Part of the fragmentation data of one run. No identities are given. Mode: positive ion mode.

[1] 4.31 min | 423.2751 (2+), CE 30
```
mz 65.190 abund 12
mz 80.055 abund 16
mz 89.060 abund 98
mz 90.977 abund 24
mz 91.592 abund 42
mz 102.068 abund 22
mz 124.081 abund 14
mz 133.086 abund 100
mz 158.200 abund 11
mz 177.113 abund 14
mz 296.129 abund 11
mz 360.248 abund 12
mz 517.850 abund 12
mz 672.404 abund 13
```

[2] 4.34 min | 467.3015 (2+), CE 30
```
mz 73.029 abund 12
mz 80.055 abund 15
mz 87.045 abund 17
mz 89.061 abund 100
mz 102.068 abund 11
mz 107.071 abund 5
mz 124.081 abund 9
mz 131.071 abund 5
mz 133.086 abund 89
mz 146.094 abund 5
mz 149.118 abund 6
mz 155.099 abund 5
mz 177.112 abund 28
mz 283.175 abund 5
```

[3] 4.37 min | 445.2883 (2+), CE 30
```
mz 73.029 abund 9
mz 80.055 abund 12
mz 87.045 abund 11
mz 89.060 abund 100
mz 91.590 abund 6
mz 91.596 abund 6
mz 102.068 abund 16
mz 107.071 abund 6
mz 124.081 abund 7
mz 133.086 abund 75
mz 155.099 abund 9
mz 177.112 abund 26
mz 199.126 abund 7
mz 221.139 abund 7
```

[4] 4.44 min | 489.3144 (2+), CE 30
```
mz 73.029 abund 8
mz 80.055 abund 10
mz 87.045 abund 13
mz 89.060 abund 100
mz 90.063 abund 4
mz 91.593 abund 13
mz 102.068 abund 17
mz 124.081 abund 11
mz 133.086 abund 75
mz 146.094 abund 6
mz 149.117 abund 6
mz 155.099 abund 5
mz 177.112 abund 27
mz 221.138 abund 7
```

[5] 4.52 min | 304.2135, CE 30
```
mz 69.071 abund 28
mz 71.050 abund 2
mz 111.117 abund 100
mz 112.121 abund 7
mz 199.169 abund 7
```

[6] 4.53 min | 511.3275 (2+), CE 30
```
mz 73.029 abund 13
mz 87.045 abund 15
mz 89.061 abund 100
mz 91.594 abund 28
mz 102.492 abund 7
mz 124.081 abund 9
mz 133.086 abund 85
mz 146.094 abund 10
mz 155.100 abund 9
mz 177.113 abund 32
mz 221.139 abund 8
mz 368.023 abund 8
mz 705.891 abund 8
mz 855.767 abund 9
```

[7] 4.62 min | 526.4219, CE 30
```
mz 66.090 abund 13
mz 83.111 abund 15
mz 104.071 abund 23
mz 210.186 abund 56
mz 239.210 abund 24
mz 246.186 abund 20
mz 260.203 abund 28
mz 263.212 abund 20
mz 277.228 abund 23
mz 299.233 abund 42
mz 313.249 abund 44
mz 382.403 abund 18
mz 526.424 abund 100
```

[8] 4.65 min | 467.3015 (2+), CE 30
```
mz 73.029 abund 12
mz 80.055 abund 9
mz 87.045 abund 15
mz 89.061 abund 100
mz 102.068 abund 16
mz 107.071 abund 6
mz 124.081 abund 7
mz 131.070 abund 6
mz 133.086 abund 77
mz 146.094 abund 5
mz 149.117 abund 6
mz 155.100 abund 8
mz 177.112 abund 28
mz 221.139 abund 6
```

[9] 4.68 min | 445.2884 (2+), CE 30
```
mz 73.029 abund 10
mz 80.055 abund 13
mz 87.045 abund 13
mz 89.060 abund 100
mz 91.591 abund 11
mz 102.068 abund 13
mz 124.081 abund 6
mz 133.086 abund 77
mz 149.118 abund 8
mz 155.099 abund 7
mz 177.112 abund 33
mz 221.139 abund 7
mz 222.902 abund 4
mz 265.168 abund 4
```

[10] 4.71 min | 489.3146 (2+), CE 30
```
mz 73.029 abund 11
mz 80.055 abund 7
mz 87.045 abund 13
mz 89.060 abund 100
mz 90.064 abund 6
mz 91.593 abund 5
mz 102.068 abund 10
mz 124.081 abund 7
mz 133.086 abund 65
mz 134.089 abund 7
mz 149.118 abund 5
mz 155.100 abund 9
mz 177.112 abund 28
mz 221.139 abund 5
```

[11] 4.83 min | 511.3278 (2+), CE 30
```
mz 87.045 abund 15
mz 89.061 abund 100
mz 91.591 abund 8
mz 91.596 abund 6
mz 124.081 abund 9
mz 133.086 abund 78
mz 149.117 abund 10
mz 155.099 abund 8
mz 177.112 abund 25
mz 201.753 abund 7
mz 205.122 abund 6
mz 355.053 abund 7
mz 416.539 abund 7
mz 752.054 abund 6
```

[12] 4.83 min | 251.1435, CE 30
```
mz 57.071 abund 9
mz 59.050 abund 33
mz 78.998 abund 10
mz 97.008 abund 38
mz 101.060 abund 12
mz 106.993 abund 47
mz 125.003 abund 100
mz 135.946 abund 4
mz 137.098 abund 4
mz 139.054 abund 6
mz 167.049 abund 27
mz 209.099 abund 6
mz 222.961 abund 18
mz 228.924 abund 6
```

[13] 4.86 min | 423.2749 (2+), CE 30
```
mz 63.956 abund 13
mz 89.061 abund 100
mz 90.977 abund 22
mz 91.595 abund 39
mz 102.068 abund 15
mz 133.086 abund 84
mz 177.112 abund 28
mz 210.186 abund 30
mz 227.211 abund 13
mz 416.843 abund 13
mz 603.943 abund 14
mz 604.037 abund 15
mz 609.559 abund 14
mz 730.097 abund 13
```

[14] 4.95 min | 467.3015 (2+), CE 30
```
mz 73.029 abund 13
mz 73.066 abund 6
mz 80.055 abund 11
mz 87.045 abund 13
mz 89.060 abund 100
mz 91.595 abund 8
mz 102.068 abund 17
mz 124.081 abund 8
mz 133.086 abund 71
mz 149.118 abund 6
mz 155.099 abund 11
mz 177.112 abund 32
mz 199.126 abund 7
mz 221.138 abund 6
```

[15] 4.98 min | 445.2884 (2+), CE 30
```
mz 73.029 abund 9
mz 80.055 abund 7
mz 87.045 abund 13
mz 89.061 abund 100
mz 91.591 abund 13
mz 91.597 abund 7
mz 102.068 abund 16
mz 124.081 abund 10
mz 133.086 abund 76
mz 149.118 abund 6
mz 155.100 abund 8
mz 177.112 abund 28
mz 199.126 abund 8
mz 221.139 abund 6
```

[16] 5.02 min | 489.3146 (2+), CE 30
```
mz 73.029 abund 9
mz 80.055 abund 8
mz 87.045 abund 14
mz 89.060 abund 100
mz 91.595 abund 7
mz 102.068 abund 12
mz 107.071 abund 4
mz 124.081 abund 4
mz 133.086 abund 70
mz 134.090 abund 6
mz 149.118 abund 7
mz 155.100 abund 6
mz 177.112 abund 24
mz 199.126 abund 7
```

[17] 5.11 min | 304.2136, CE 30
```
mz 69.071 abund 30
mz 71.050 abund 2
mz 111.117 abund 100
mz 112.121 abund 8
mz 199.170 abund 7
```

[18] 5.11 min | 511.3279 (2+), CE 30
```
mz 73.029 abund 9
mz 75.327 abund 6
mz 80.055 abund 12
mz 87.045 abund 17
mz 89.060 abund 100
mz 91.592 abund 17
mz 102.068 abund 17
mz 124.081 abund 12
mz 126.332 abund 6
mz 133.086 abund 88
mz 147.760 abund 6
mz 177.113 abund 32
mz 434.823 abund 6
mz 702.632 abund 9
```

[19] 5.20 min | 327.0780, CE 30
```
mz 98.985 abund 100
mz 159.042 abund 11
mz 174.992 abund 14
mz 183.885 abund 4
mz 220.907 abund 7
mz 233.036 abund 5
mz 235.882 abund 5
mz 252.893 abund 4
mz 253.891 abund 5
mz 263.876 abund 11
mz 281.888 abund 6
mz 304.899 abund 5
mz 323.935 abund 6
mz 327.077 abund 39
```

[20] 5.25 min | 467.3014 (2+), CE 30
```
mz 73.029 abund 11
mz 80.055 abund 14
mz 87.045 abund 14
mz 89.061 abund 100
mz 90.064 abund 4
mz 91.595 abund 5
mz 102.068 abund 12
mz 124.081 abund 5
mz 133.086 abund 82
mz 134.090 abund 4
mz 149.118 abund 4
mz 155.099 abund 6
mz 177.112 abund 22
mz 221.140 abund 6
```

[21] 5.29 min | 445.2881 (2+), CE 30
```
mz 73.029 abund 11
mz 80.056 abund 10
mz 87.045 abund 11
mz 89.061 abund 100
mz 90.064 abund 5
mz 91.593 abund 6
mz 102.068 abund 15
mz 133.086 abund 85
mz 134.089 abund 5
mz 146.094 abund 5
mz 149.118 abund 5
mz 177.113 abund 24
mz 528.140 abund 4
mz 835.290 abund 5
```

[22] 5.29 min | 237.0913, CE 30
```
mz 97.008 abund 42
mz 106.993 abund 54
mz 111.024 abund 15
mz 111.985 abund 15
mz 113.964 abund 9
mz 125.003 abund 100
mz 130.979 abund 12
mz 134.987 abund 35
mz 152.998 abund 79
mz 156.011 abund 9
mz 167.050 abund 19
mz 174.021 abund 14
mz 177.034 abund 14
mz 195.045 abund 11
```

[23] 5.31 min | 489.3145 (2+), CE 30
```
mz 73.029 abund 13
mz 80.055 abund 5
mz 87.045 abund 14
mz 89.060 abund 100
mz 91.595 abund 7
mz 102.068 abund 11
mz 131.070 abund 5
mz 133.086 abund 89
mz 146.094 abund 5
mz 149.118 abund 7
mz 155.100 abund 11
mz 164.105 abund 5
mz 177.112 abund 34
mz 221.139 abund 6
```

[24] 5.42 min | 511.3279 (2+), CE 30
```
mz 80.056 abund 12
mz 87.045 abund 14
mz 89.060 abund 100
mz 91.592 abund 15
mz 102.068 abund 10
mz 116.409 abund 6
mz 124.082 abund 7
mz 131.071 abund 9
mz 133.086 abund 77
mz 134.089 abund 8
mz 149.391 abund 7
mz 177.113 abund 25
mz 207.437 abund 7
mz 1018.613 abund 8
```

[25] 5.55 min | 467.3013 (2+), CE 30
```
mz 73.029 abund 9
mz 80.055 abund 11
mz 87.045 abund 16
mz 89.061 abund 100
mz 91.592 abund 6
mz 102.068 abund 13
mz 124.081 abund 9
mz 131.071 abund 6
mz 133.086 abund 77
mz 146.094 abund 7
mz 149.118 abund 7
mz 155.100 abund 7
mz 177.112 abund 30
mz 221.139 abund 9
```

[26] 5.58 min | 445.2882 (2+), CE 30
```
mz 73.029 abund 12
mz 80.055 abund 14
mz 87.045 abund 14
mz 89.061 abund 100
mz 91.591 abund 7
mz 91.596 abund 7
mz 102.068 abund 13
mz 124.081 abund 11
mz 133.086 abund 76
mz 134.089 abund 6
mz 155.099 abund 7
mz 177.112 abund 30
mz 199.126 abund 7
mz 221.139 abund 7
```

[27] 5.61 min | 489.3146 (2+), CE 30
```
mz 73.029 abund 5
mz 80.055 abund 8
mz 87.045 abund 15
mz 89.061 abund 100
mz 91.594 abund 8
mz 102.068 abund 9
mz 107.071 abund 5
mz 124.081 abund 8
mz 133.086 abund 80
mz 149.118 abund 5
mz 155.099 abund 6
mz 177.112 abund 24
mz 199.126 abund 5
mz 221.139 abund 8
```

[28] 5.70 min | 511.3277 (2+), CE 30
```
mz 73.029 abund 9
mz 80.055 abund 7
mz 87.045 abund 13
mz 89.060 abund 100
mz 91.592 abund 11
mz 102.068 abund 8
mz 117.091 abund 7
mz 124.081 abund 8
mz 133.086 abund 78
mz 155.099 abund 7
mz 177.112 abund 21
mz 221.138 abund 11
mz 503.477 abund 7
mz 824.201 abund 7
```

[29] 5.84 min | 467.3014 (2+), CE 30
```
mz 73.029 abund 9
mz 80.055 abund 12
mz 87.045 abund 13
mz 89.060 abund 100
mz 102.068 abund 14
mz 124.081 abund 9
mz 131.071 abund 5
mz 133.086 abund 79
mz 134.090 abund 4
mz 146.094 abund 4
mz 155.100 abund 8
mz 177.113 abund 27
mz 199.126 abund 6
mz 221.139 abund 8
```

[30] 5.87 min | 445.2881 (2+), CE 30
```
mz 69.070 abund 4
mz 73.029 abund 9
mz 80.055 abund 10
mz 87.045 abund 8
mz 89.060 abund 100
mz 91.590 abund 6
mz 91.596 abund 6
mz 102.068 abund 9
mz 124.081 abund 6
mz 133.086 abund 73
mz 149.117 abund 4
mz 155.100 abund 5
mz 177.112 abund 20
mz 178.116 abund 4
```

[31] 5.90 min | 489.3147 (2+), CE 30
```
mz 73.029 abund 10
mz 80.055 abund 12
mz 87.045 abund 15
mz 89.060 abund 100
mz 91.592 abund 6
mz 102.068 abund 8
mz 124.081 abund 10
mz 133.086 abund 79
mz 134.090 abund 6
mz 149.118 abund 9
mz 155.099 abund 6
mz 177.113 abund 29
mz 221.139 abund 6
mz 551.254 abund 4
```

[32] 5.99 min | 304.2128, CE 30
```
mz 69.071 abund 27
mz 111.117 abund 100
mz 112.121 abund 8
mz 199.169 abund 7
```

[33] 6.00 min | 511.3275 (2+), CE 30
```
mz 73.029 abund 9
mz 80.055 abund 8
mz 81.951 abund 6
mz 87.045 abund 9
mz 89.061 abund 100
mz 91.594 abund 21
mz 102.069 abund 14
mz 107.071 abund 6
mz 124.081 abund 8
mz 133.086 abund 66
mz 177.113 abund 24
mz 199.124 abund 6
mz 823.094 abund 7
mz 1006.708 abund 7
```

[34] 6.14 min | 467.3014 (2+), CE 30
```
mz 73.029 abund 11
mz 80.055 abund 10
mz 87.045 abund 13
mz 89.061 abund 100
mz 90.064 abund 5
mz 91.592 abund 6
mz 102.068 abund 13
mz 133.086 abund 84
mz 134.090 abund 6
mz 149.118 abund 7
mz 155.099 abund 9
mz 177.112 abund 30
mz 199.125 abund 5
mz 221.139 abund 7
```

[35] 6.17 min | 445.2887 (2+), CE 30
```
mz 73.029 abund 11
mz 73.065 abund 5
mz 80.055 abund 13
mz 87.045 abund 12
mz 89.061 abund 100
mz 91.594 abund 12
mz 102.068 abund 8
mz 124.081 abund 10
mz 133.086 abund 82
mz 149.118 abund 5
mz 155.099 abund 8
mz 177.112 abund 24
mz 199.126 abund 8
mz 221.140 abund 7
```

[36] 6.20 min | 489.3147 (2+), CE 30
```
mz 73.029 abund 10
mz 80.055 abund 12
mz 87.045 abund 15
mz 89.061 abund 100
mz 91.590 abund 6
mz 91.596 abund 7
mz 102.068 abund 10
mz 124.081 abund 9
mz 133.086 abund 81
mz 134.090 abund 6
mz 149.118 abund 6
mz 155.099 abund 7
mz 177.113 abund 24
mz 199.126 abund 7
```

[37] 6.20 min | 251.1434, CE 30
```
mz 57.071 abund 6
mz 59.050 abund 38
mz 78.998 abund 11
mz 97.008 abund 34
mz 101.060 abund 9
mz 101.097 abund 4
mz 106.993 abund 46
mz 125.003 abund 100
mz 139.055 abund 5
mz 149.023 abund 4
mz 149.045 abund 5
mz 167.049 abund 23
mz 209.100 abund 7
mz 222.962 abund 12
```

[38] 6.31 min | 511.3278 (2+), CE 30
```
mz 73.029 abund 14
mz 87.045 abund 13
mz 89.060 abund 100
mz 90.064 abund 11
mz 91.590 abund 13
mz 91.596 abund 11
mz 93.772 abund 7
mz 102.068 abund 17
mz 133.086 abund 80
mz 134.090 abund 6
mz 177.112 abund 24
mz 355.180 abund 8
mz 480.213 abund 7
mz 785.625 abund 9
```

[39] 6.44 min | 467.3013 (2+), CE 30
```
mz 73.029 abund 9
mz 80.055 abund 13
mz 87.045 abund 13
mz 89.060 abund 100
mz 91.594 abund 6
mz 102.068 abund 10
mz 107.071 abund 4
mz 124.081 abund 10
mz 133.086 abund 82
mz 134.090 abund 7
mz 146.094 abund 4
mz 177.112 abund 27
mz 221.139 abund 7
mz 265.165 abund 4
```

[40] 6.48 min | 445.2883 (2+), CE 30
```
mz 73.029 abund 10
mz 80.055 abund 9
mz 87.045 abund 9
mz 89.061 abund 100
mz 91.593 abund 12
mz 102.068 abund 12
mz 107.071 abund 6
mz 124.081 abund 13
mz 133.086 abund 75
mz 146.094 abund 7
mz 149.117 abund 5
mz 155.100 abund 11
mz 177.113 abund 20
mz 199.126 abund 5
```

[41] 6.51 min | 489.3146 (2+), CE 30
```
mz 73.029 abund 12
mz 80.055 abund 6
mz 87.045 abund 15
mz 89.060 abund 100
mz 91.594 abund 7
mz 102.068 abund 11
mz 107.071 abund 5
mz 117.091 abund 5
mz 124.081 abund 8
mz 133.086 abund 69
mz 149.118 abund 7
mz 155.100 abund 6
mz 177.112 abund 30
mz 221.139 abund 7
```

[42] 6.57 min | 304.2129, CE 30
```
mz 69.071 abund 29
mz 111.117 abund 100
mz 112.121 abund 8
mz 199.169 abund 7
```

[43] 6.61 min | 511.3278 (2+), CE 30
```
mz 73.029 abund 8
mz 80.055 abund 8
mz 87.045 abund 15
mz 89.060 abund 100
mz 91.594 abund 26
mz 102.068 abund 16
mz 124.081 abund 14
mz 133.086 abund 74
mz 134.089 abund 7
mz 177.112 abund 28
mz 354.698 abund 7
mz 694.103 abund 8
mz 748.858 abund 7
mz 795.842 abund 8
```

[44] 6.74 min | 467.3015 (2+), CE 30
```
mz 73.029 abund 9
mz 80.055 abund 10
mz 87.045 abund 12
mz 89.061 abund 100
mz 90.064 abund 4
mz 91.593 abund 6
mz 102.068 abund 12
mz 107.071 abund 4
mz 124.081 abund 7
mz 133.086 abund 67
mz 149.118 abund 7
mz 177.112 abund 27
mz 210.185 abund 6
mz 221.138 abund 7
```

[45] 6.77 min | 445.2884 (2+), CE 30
```
mz 73.029 abund 11
mz 80.055 abund 10
mz 87.045 abund 6
mz 89.061 abund 100
mz 91.593 abund 7
mz 102.068 abund 17
mz 107.071 abund 6
mz 124.081 abund 7
mz 133.086 abund 68
mz 149.118 abund 7
mz 155.099 abund 11
mz 177.112 abund 22
mz 199.126 abund 5
mz 221.139 abund 8
```

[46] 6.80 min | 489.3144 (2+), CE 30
```
mz 73.029 abund 10
mz 80.055 abund 10
mz 87.045 abund 17
mz 89.061 abund 100
mz 91.595 abund 7
mz 102.068 abund 7
mz 124.081 abund 13
mz 133.086 abund 81
mz 146.094 abund 5
mz 149.117 abund 7
mz 155.100 abund 8
mz 177.112 abund 28
mz 199.126 abund 6
mz 221.138 abund 7
```

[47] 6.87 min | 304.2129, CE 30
```
mz 69.071 abund 29
mz 71.050 abund 2
mz 111.117 abund 100
mz 112.121 abund 8
mz 199.170 abund 7
```

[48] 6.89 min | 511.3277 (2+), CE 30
```
mz 73.029 abund 7
mz 80.055 abund 16
mz 87.045 abund 17
mz 89.061 abund 100
mz 91.592 abund 16
mz 102.068 abund 6
mz 107.071 abund 7
mz 124.081 abund 10
mz 133.086 abund 80
mz 149.117 abund 7
mz 155.099 abund 8
mz 177.112 abund 30
mz 221.140 abund 7
mz 500.789 abund 7
```

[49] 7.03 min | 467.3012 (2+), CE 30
```
mz 73.029 abund 8
mz 80.055 abund 14
mz 87.045 abund 14
mz 89.061 abund 100
mz 102.068 abund 12
mz 107.071 abund 6
mz 124.081 abund 8
mz 131.071 abund 5
mz 133.086 abund 71
mz 146.095 abund 9
mz 149.118 abund 7
mz 155.099 abund 8
mz 177.113 abund 28
mz 221.138 abund 5
```

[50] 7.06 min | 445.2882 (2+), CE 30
```
mz 73.029 abund 8
mz 80.055 abund 6
mz 87.045 abund 14
mz 89.061 abund 100
mz 90.064 abund 4
mz 91.589 abund 6
mz 91.595 abund 11
mz 102.068 abund 6
mz 124.081 abund 9
mz 133.086 abund 69
mz 149.118 abund 8
mz 155.100 abund 7
mz 177.112 abund 26
mz 359.033 abund 4
```

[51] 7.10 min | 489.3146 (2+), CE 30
```
mz 73.029 abund 10
mz 80.055 abund 12
mz 87.045 abund 13
mz 89.060 abund 100
mz 90.064 abund 6
mz 91.593 abund 9
mz 102.068 abund 9
mz 124.081 abund 9
mz 133.086 abund 83
mz 149.118 abund 9
mz 155.099 abund 7
mz 164.105 abund 5
mz 177.112 abund 26
mz 199.125 abund 5
```

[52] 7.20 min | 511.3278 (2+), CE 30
```
mz 73.029 abund 10
mz 87.045 abund 16
mz 89.061 abund 100
mz 91.593 abund 18
mz 102.068 abund 11
mz 109.211 abund 7
mz 133.086 abund 82
mz 149.117 abund 9
mz 168.107 abund 8
mz 177.113 abund 32
mz 391.150 abund 8
mz 639.692 abund 9
mz 788.784 abund 8
mz 834.727 abund 8
```

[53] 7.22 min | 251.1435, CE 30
```
mz 57.071 abund 4
mz 59.050 abund 28
mz 78.998 abund 8
mz 97.008 abund 36
mz 101.060 abund 8
mz 106.993 abund 37
mz 125.003 abund 100
mz 126.978 abund 3
mz 139.054 abund 4
mz 149.039 abund 4
mz 167.051 abund 24
mz 209.098 abund 5
mz 222.962 abund 8
mz 240.972 abund 4
```

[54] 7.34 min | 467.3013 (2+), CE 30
```
mz 73.029 abund 13
mz 80.055 abund 7
mz 87.045 abund 16
mz 89.061 abund 100
mz 91.590 abund 5
mz 102.068 abund 11
mz 124.081 abund 11
mz 133.086 abund 79
mz 134.089 abund 6
mz 149.117 abund 9
mz 155.099 abund 8
mz 177.112 abund 29
mz 199.125 abund 5
mz 221.140 abund 5
```

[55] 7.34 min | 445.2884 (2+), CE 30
```
mz 73.029 abund 9
mz 80.055 abund 12
mz 87.045 abund 10
mz 89.061 abund 100
mz 91.594 abund 10
mz 102.068 abund 11
mz 107.071 abund 5
mz 124.081 abund 7
mz 133.086 abund 69
mz 149.118 abund 5
mz 155.099 abund 8
mz 177.112 abund 26
mz 199.125 abund 5
mz 221.139 abund 5
```

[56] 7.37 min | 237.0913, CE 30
```
mz 90.978 abund 9
mz 97.008 abund 33
mz 106.993 abund 56
mz 111.024 abund 15
mz 111.985 abund 13
mz 125.003 abund 100
mz 130.979 abund 9
mz 134.987 abund 33
mz 152.998 abund 84
mz 167.050 abund 19
mz 174.022 abund 10
mz 177.034 abund 15
mz 179.143 abund 8
mz 195.045 abund 10
```

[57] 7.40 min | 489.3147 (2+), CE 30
```
mz 73.029 abund 11
mz 80.055 abund 9
mz 87.045 abund 18
mz 89.060 abund 100
mz 91.591 abund 7
mz 107.071 abund 6
mz 124.081 abund 12
mz 133.086 abund 78
mz 134.090 abund 7
mz 149.118 abund 5
mz 155.099 abund 11
mz 177.112 abund 30
mz 199.126 abund 5
mz 221.138 abund 6
```

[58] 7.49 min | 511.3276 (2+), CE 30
```
mz 73.029 abund 9
mz 73.066 abund 7
mz 80.055 abund 13
mz 87.045 abund 18
mz 89.061 abund 100
mz 91.593 abund 21
mz 97.461 abund 7
mz 102.068 abund 10
mz 133.086 abund 78
mz 155.099 abund 7
mz 177.113 abund 31
mz 208.018 abund 9
mz 637.619 abund 7
mz 928.981 abund 7
```

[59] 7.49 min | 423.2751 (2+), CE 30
```
mz 73.029 abund 17
mz 80.056 abund 9
mz 87.045 abund 10
mz 89.061 abund 100
mz 90.978 abund 13
mz 91.390 abund 9
mz 91.591 abund 32
mz 102.068 abund 16
mz 106.592 abund 9
mz 112.284 abund 8
mz 133.087 abund 59
mz 155.099 abund 15
mz 177.112 abund 31
mz 417.009 abund 12
```

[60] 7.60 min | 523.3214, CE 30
```
mz 121.101 abund 5
mz 135.117 abund 5
mz 149.133 abund 5
mz 283.111 abund 5
mz 321.255 abund 6
mz 339.269 abund 13
mz 349.158 abund 6
mz 353.156 abund 5
mz 411.197 abund 6
mz 417.256 abund 10
mz 427.240 abund 6
mz 445.253 abund 100
mz 446.259 abund 33
mz 463.264 abund 17
```

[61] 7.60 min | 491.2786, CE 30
```
mz 89.060 abund 19
mz 112.106 abund 6
mz 124.972 abund 8
mz 133.087 abund 8
mz 172.149 abund 7
mz 218.231 abund 9
mz 357.279 abund 100
mz 357.314 abund 9
mz 358.283 abund 25
```

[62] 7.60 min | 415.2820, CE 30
```
mz 57.061 abund 10
mz 70.041 abund 10
mz 90.977 abund 14
mz 99.081 abund 15
mz 236.195 abund 12
mz 291.696 abund 13
mz 347.834 abund 13
mz 415.281 abund 100
```

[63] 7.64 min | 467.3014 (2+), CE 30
```
mz 73.029 abund 11
mz 80.055 abund 12
mz 87.045 abund 15
mz 89.061 abund 100
mz 90.064 abund 7
mz 91.592 abund 15
mz 102.068 abund 15
mz 124.081 abund 9
mz 133.086 abund 76
mz 146.094 abund 5
mz 149.118 abund 7
mz 155.099 abund 5
mz 177.112 abund 30
mz 221.139 abund 6
```

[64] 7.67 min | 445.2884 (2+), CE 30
```
mz 73.029 abund 8
mz 80.055 abund 11
mz 87.045 abund 10
mz 89.061 abund 100
mz 91.592 abund 12
mz 102.068 abund 13
mz 124.081 abund 6
mz 131.070 abund 4
mz 133.086 abund 69
mz 149.117 abund 7
mz 177.112 abund 24
mz 221.139 abund 5
mz 283.177 abund 4
mz 359.028 abund 6
```

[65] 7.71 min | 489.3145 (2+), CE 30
```
mz 73.029 abund 8
mz 80.055 abund 12
mz 87.045 abund 16
mz 89.061 abund 100
mz 90.064 abund 4
mz 91.591 abund 9
mz 102.068 abund 8
mz 124.081 abund 8
mz 133.086 abund 77
mz 134.090 abund 4
mz 146.094 abund 5
mz 149.117 abund 7
mz 177.112 abund 25
mz 221.140 abund 5
```

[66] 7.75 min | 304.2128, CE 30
```
mz 69.071 abund 29
mz 111.117 abund 100
mz 112.121 abund 8
mz 199.170 abund 7
```

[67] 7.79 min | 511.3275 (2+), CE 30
```
mz 80.055 abund 8
mz 87.045 abund 9
mz 89.061 abund 100
mz 91.592 abund 10
mz 102.069 abund 8
mz 107.071 abund 6
mz 133.087 abund 64
mz 134.090 abund 6
mz 146.094 abund 7
mz 149.117 abund 7
mz 177.112 abund 33
mz 458.152 abund 6
mz 793.830 abund 6
mz 894.723 abund 7
```

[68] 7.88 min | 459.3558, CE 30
```
mz 51.038 abund 3
mz 51.040 abund 4
mz 89.060 abund 5
mz 108.986 abund 2
mz 222.967 abund 3
mz 366.930 abund 3
mz 453.805 abund 3
mz 459.356 abund 100
```

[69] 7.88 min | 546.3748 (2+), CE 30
```
mz 80.499 abund 13
mz 87.045 abund 21
mz 89.060 abund 94
mz 91.595 abund 31
mz 104.693 abund 15
mz 113.952 abund 16
mz 124.841 abund 15
mz 133.086 abund 100
mz 149.314 abund 18
mz 169.673 abund 15
mz 177.112 abund 32
mz 197.262 abund 13
mz 221.138 abund 20
mz 337.545 abund 15
```

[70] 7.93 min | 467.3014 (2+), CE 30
```
mz 73.029 abund 9
mz 80.055 abund 11
mz 87.045 abund 13
mz 89.061 abund 100
mz 91.594 abund 4
mz 102.068 abund 16
mz 124.081 abund 8
mz 131.071 abund 6
mz 133.086 abund 84
mz 134.090 abund 7
mz 155.099 abund 7
mz 175.097 abund 5
mz 177.113 abund 28
mz 221.139 abund 7
```

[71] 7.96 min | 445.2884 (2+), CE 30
```
mz 73.029 abund 6
mz 80.055 abund 6
mz 87.045 abund 9
mz 89.061 abund 100
mz 91.591 abund 10
mz 102.068 abund 9
mz 124.081 abund 7
mz 133.086 abund 66
mz 149.118 abund 8
mz 155.099 abund 7
mz 177.112 abund 26
mz 199.126 abund 6
mz 221.138 abund 6
mz 359.031 abund 5
```

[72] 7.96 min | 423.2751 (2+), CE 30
```
mz 89.061 abund 100
mz 90.977 abund 15
mz 91.593 abund 35
mz 102.068 abund 22
mz 124.081 abund 19
mz 131.070 abund 11
mz 133.086 abund 83
mz 177.113 abund 34
mz 187.482 abund 9
mz 320.663 abund 9
mz 339.826 abund 10
mz 347.241 abund 10
mz 761.376 abund 11
mz 777.460 abund 10
```

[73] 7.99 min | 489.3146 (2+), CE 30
```
mz 73.029 abund 12
mz 80.055 abund 7
mz 87.045 abund 20
mz 89.060 abund 100
mz 90.064 abund 5
mz 91.590 abund 5
mz 91.596 abund 7
mz 102.068 abund 10
mz 124.081 abund 9
mz 131.071 abund 7
mz 133.086 abund 82
mz 149.118 abund 6
mz 177.113 abund 24
mz 221.140 abund 5
```

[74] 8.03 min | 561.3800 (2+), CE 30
```
mz 81.383 abund 19
mz 87.045 abund 29
mz 89.060 abund 100
mz 91.594 abund 81
mz 121.065 abund 39
mz 133.086 abund 78
mz 165.091 abund 20
mz 177.113 abund 31
mz 233.191 abund 30
mz 235.579 abund 18
mz 289.809 abund 18
mz 306.120 abund 23
mz 362.933 abund 18
mz 1071.953 abund 27
```

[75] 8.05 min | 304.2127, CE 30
```
mz 69.071 abund 29
mz 111.117 abund 100
mz 112.121 abund 7
mz 199.169 abund 6
```

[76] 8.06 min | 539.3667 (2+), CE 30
```
mz 87.045 abund 30
mz 89.061 abund 100
mz 91.594 abund 16
mz 121.065 abund 39
mz 131.071 abund 21
mz 133.086 abund 95
mz 147.081 abund 16
mz 165.091 abund 22
mz 177.112 abund 32
mz 233.190 abund 32
mz 277.216 abund 35
mz 300.063 abund 13
mz 301.059 abund 18
mz 737.042 abund 11
```

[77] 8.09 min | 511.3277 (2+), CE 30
```
mz 73.029 abund 16
mz 80.056 abund 13
mz 87.045 abund 14
mz 89.061 abund 100
mz 91.591 abund 24
mz 91.597 abund 9
mz 133.086 abund 77
mz 155.100 abund 11
mz 177.112 abund 45
mz 390.895 abund 8
mz 692.605 abund 7
mz 755.066 abund 8
mz 842.051 abund 8
mz 930.719 abund 7
```

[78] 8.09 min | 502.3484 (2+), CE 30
```
mz 71.086 abund 12
mz 85.102 abund 21
mz 87.045 abund 21
mz 89.060 abund 100
mz 91.590 abund 14
mz 91.596 abund 15
mz 133.086 abund 84
mz 169.882 abund 12
mz 177.112 abund 26
mz 283.176 abund 12
mz 419.168 abund 16
mz 618.847 abund 12
mz 661.365 abund 13
mz 692.132 abund 13
```

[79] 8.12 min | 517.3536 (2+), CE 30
```
mz 87.045 abund 32
mz 89.061 abund 100
mz 91.595 abund 8
mz 121.065 abund 48
mz 131.071 abund 14
mz 133.086 abund 81
mz 134.090 abund 9
mz 147.081 abund 11
mz 165.092 abund 27
mz 177.113 abund 34
mz 209.117 abund 9
mz 221.139 abund 8
mz 233.188 abund 23
mz 277.217 abund 26
```

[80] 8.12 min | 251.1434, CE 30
```
mz 59.050 abund 32
mz 78.998 abund 4
mz 97.008 abund 35
mz 101.060 abund 11
mz 106.993 abund 44
mz 125.003 abund 100
mz 149.024 abund 3
mz 149.039 abund 4
mz 167.049 abund 23
mz 168.971 abund 4
mz 196.061 abund 4
mz 209.100 abund 9
mz 222.962 abund 10
mz 228.966 abund 5
```

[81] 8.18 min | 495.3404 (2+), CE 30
```
mz 80.055 abund 7
mz 87.045 abund 27
mz 89.060 abund 100
mz 121.065 abund 46
mz 131.071 abund 9
mz 133.086 abund 86
mz 147.081 abund 13
mz 149.118 abund 9
mz 165.091 abund 24
mz 177.113 abund 30
mz 209.117 abund 7
mz 221.138 abund 7
mz 233.190 abund 26
mz 277.216 abund 20
```

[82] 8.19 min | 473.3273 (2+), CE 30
```
mz 87.045 abund 24
mz 89.061 abund 100
mz 91.593 abund 7
mz 121.065 abund 48
mz 131.071 abund 9
mz 133.086 abund 79
mz 134.090 abund 7
mz 147.081 abund 10
mz 165.091 abund 25
mz 175.097 abund 7
mz 177.113 abund 31
mz 209.118 abund 9
mz 233.191 abund 20
mz 277.216 abund 19
```

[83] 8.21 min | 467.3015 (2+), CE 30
```
mz 73.029 abund 11
mz 80.055 abund 8
mz 87.045 abund 12
mz 89.061 abund 100
mz 91.589 abund 5
mz 91.595 abund 10
mz 102.068 abund 15
mz 124.081 abund 10
mz 133.086 abund 80
mz 155.100 abund 9
mz 177.112 abund 32
mz 210.186 abund 11
mz 221.139 abund 8
mz 227.212 abund 5
```

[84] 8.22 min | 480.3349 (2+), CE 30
```
mz 71.086 abund 26
mz 81.357 abund 10
mz 85.102 abund 15
mz 87.045 abund 26
mz 89.060 abund 100
mz 91.594 abund 45
mz 133.086 abund 88
mz 177.113 abund 30
mz 210.186 abund 67
mz 227.211 abund 26
mz 352.848 abund 18
mz 372.814 abund 12
mz 413.942 abund 12
mz 598.952 abund 12
```

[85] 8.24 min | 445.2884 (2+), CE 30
```
mz 73.029 abund 10
mz 80.055 abund 11
mz 87.045 abund 13
mz 89.061 abund 100
mz 91.591 abund 8
mz 102.068 abund 15
mz 124.081 abund 9
mz 131.071 abund 6
mz 133.086 abund 68
mz 146.094 abund 7
mz 149.118 abund 6
mz 155.100 abund 9
mz 177.113 abund 25
mz 359.030 abund 7
```

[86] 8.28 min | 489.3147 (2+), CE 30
```
mz 73.029 abund 6
mz 80.055 abund 12
mz 87.045 abund 16
mz 89.061 abund 100
mz 91.590 abund 7
mz 91.596 abund 5
mz 102.068 abund 16
mz 107.071 abund 5
mz 124.081 abund 11
mz 133.086 abund 87
mz 149.117 abund 9
mz 155.099 abund 6
mz 177.113 abund 22
mz 221.139 abund 9
```

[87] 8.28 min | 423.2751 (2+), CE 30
```
mz 80.055 abund 12
mz 87.045 abund 17
mz 89.061 abund 100
mz 90.977 abund 25
mz 91.589 abund 9
mz 91.594 abund 30
mz 102.068 abund 17
mz 133.086 abund 85
mz 177.113 abund 27
mz 187.475 abund 10
mz 307.029 abund 9
mz 455.902 abund 10
mz 513.321 abund 10
mz 639.717 abund 10
```

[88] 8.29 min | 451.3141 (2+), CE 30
```
mz 87.045 abund 25
mz 89.061 abund 100
mz 93.056 abund 13
mz 121.065 abund 51
mz 131.071 abund 7
mz 133.086 abund 76
mz 147.081 abund 13
mz 149.117 abund 7
mz 165.091 abund 34
mz 177.113 abund 23
mz 209.117 abund 11
mz 221.139 abund 6
mz 233.190 abund 18
mz 277.216 abund 18
```

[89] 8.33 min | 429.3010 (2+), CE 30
```
mz 87.045 abund 24
mz 89.061 abund 100
mz 93.071 abund 5
mz 121.065 abund 60
mz 131.071 abund 9
mz 133.086 abund 76
mz 134.089 abund 6
mz 147.081 abund 13
mz 165.091 abund 36
mz 175.097 abund 5
mz 177.113 abund 25
mz 209.118 abund 14
mz 233.191 abund 19
mz 277.217 abund 20
```

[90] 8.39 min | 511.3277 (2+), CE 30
```
mz 73.029 abund 8
mz 80.055 abund 14
mz 87.045 abund 21
mz 89.061 abund 100
mz 91.591 abund 28
mz 91.597 abund 13
mz 102.068 abund 12
mz 124.081 abund 11
mz 133.086 abund 92
mz 149.118 abund 11
mz 175.097 abund 7
mz 177.113 abund 35
mz 221.140 abund 8
mz 471.675 abund 8
```

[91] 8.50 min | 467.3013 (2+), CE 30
```
mz 73.029 abund 12
mz 80.055 abund 9
mz 87.045 abund 12
mz 89.061 abund 100
mz 102.068 abund 17
mz 131.071 abund 7
mz 133.086 abund 82
mz 134.089 abund 5
mz 146.094 abund 6
mz 149.118 abund 5
mz 155.099 abund 5
mz 177.113 abund 26
mz 199.126 abund 6
mz 221.139 abund 7
```

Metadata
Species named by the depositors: Reticulitermes speratus
Mass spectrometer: Q Exactive
This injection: organism: Reticulitermes speratus; tissue: Primary king midgut content; sex: male; isolate: PKMC_MT548
Accession: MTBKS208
